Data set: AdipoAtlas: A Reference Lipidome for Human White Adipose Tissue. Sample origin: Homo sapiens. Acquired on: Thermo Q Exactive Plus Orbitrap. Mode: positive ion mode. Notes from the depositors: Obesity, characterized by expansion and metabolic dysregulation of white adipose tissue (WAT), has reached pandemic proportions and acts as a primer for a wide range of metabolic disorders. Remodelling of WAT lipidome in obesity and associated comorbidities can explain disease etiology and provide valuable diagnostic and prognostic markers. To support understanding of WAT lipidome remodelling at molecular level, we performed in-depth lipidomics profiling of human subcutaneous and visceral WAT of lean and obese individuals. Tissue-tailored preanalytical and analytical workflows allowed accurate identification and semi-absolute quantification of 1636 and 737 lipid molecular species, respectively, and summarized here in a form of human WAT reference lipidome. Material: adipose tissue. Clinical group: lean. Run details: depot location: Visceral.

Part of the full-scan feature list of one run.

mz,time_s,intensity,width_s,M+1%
732.554,406,1.1e8,5,45
744.590,406,1.6e7,5,46
754.536,406,1.1e7,5,47
730.538,406,9.5e6,5,41
763.605,406,8.1e6,5,31
157.975,407,3.5e6,5,-
746.606,408,2.7e7,6,47
748.586,408,5.9e6,5,52
198.185,408,5.2e6,33,-
734.569,408,2.5e8,5,45
756.552,408,2.7e7,6,46
720.554,408,1.1e7,5,36
706.538,411,3.9e7,6,44
704.523,411,5.4e6,6,35
748.623,411,4.2e6,6,-
720.590,411,2.1e7,6,45
253.128,411,1.5e7,7,9
728.520,411,4.2e6,6,41
270.155,412,1.5e7,6,10
275.110,412,1.3e7,7,10
214.090,413,6.5e7,39,-
158.027,413,3.6e6,10,-
157.975,415,4.8e6,33,5
199.001,416,8.2e6,15,-
199.001,424,8.1e6,19,-
200.997,424,3.2e6,29,-
214.090,425,6.6e7,4,-
158.027,425,3.9e6,23,-
214.090,427,6.4e7,6,-
158.013,427,3.5e6,47,-
181.029,430,5.0e6,27,-
518.318,433,3.3e6,46,-
341.119,438,3.1e6,6,14
319.137,439,1.2e7,6,13
314.181,439,3.4e7,6,13
297.155,439,9.4e6,6,13
214.090,441,7.7e7,6,-
540.331,441,4.6e6,43,50
216.086,441,3.4e6,35,-
157.975,443,4.1e6,32,-
